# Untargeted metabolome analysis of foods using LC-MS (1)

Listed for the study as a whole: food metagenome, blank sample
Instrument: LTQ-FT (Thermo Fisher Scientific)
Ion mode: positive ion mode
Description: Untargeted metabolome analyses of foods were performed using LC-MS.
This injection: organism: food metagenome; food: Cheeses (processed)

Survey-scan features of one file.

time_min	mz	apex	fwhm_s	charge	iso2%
46.52	941.295	2.4e5	10	-	-
46.52	841.120	2.3e5	46	-	-
46.55	1094.174	1.3e6	17	-	-
46.55	940.921	1.0e6	16	-	-
46.55	1093.744	5.8e5	10	1	-
46.55	856.325	4.7e5	9	-	-
46.55	1093.599	4.6e5	14	-	-
46.55	552.414	4.0e5	19	-	-
46.55	856.490	3.8e5	12	-	-
46.55	854.321	3.5e5	10	-	-
46.55	853.281	2.8e5	9	-	-
46.55	1180.831	2.7e5	15	-	-
46.55	671.959	2.6e5	45	-	-
46.58	853.988	1.0e6	15	-	-
46.58	1270.496	5.7e5	14	-	-
46.58	731.704	4.7e5	14	-	-
46.58	731.558	3.9e5	12	-	-
46.58	953.497	3.6e5	10	-	-
46.58	394.592	3.3e5	32	-	-
46.58	1270.994	3.2e5	10	-	-
46.58	847.551	3.0e5	8	-	-
46.58	1073.661	2.3e5	8	-	-
46.58	946.773	2.2e5	15	-	-
46.61	767.423	1.5e6	14	3	-
46.61	816.570	7.4e5	7	-	-
46.61	1270.328	5.7e5	10	2	-
46.61	638.299	4.4e5	19	-	-
46.61	1270.660	4.4e5	17	-	-
46.61	950.586	3.6e5	19	-	-
46.61	394.594	3.5e5	15	-	-
46.61	953.246	2.9e5	12	-	-
46.61	638.279	2.8e5	15	-	-
46.64	1004.856	1.4e6	17	-	-
46.64	1004.933	9.4e5	15	1	-
46.64	1122.086	8.0e5	17	-	-
46.64	816.821	5.1e5	15	-	-
46.64	961.787	5.1e5	14	-	-
46.64	1122.419	4.6e5	14	-	-
46.64	1073.476	3.9e5	8	-	-
46.64	1079.008	3.3e5	14	-	-
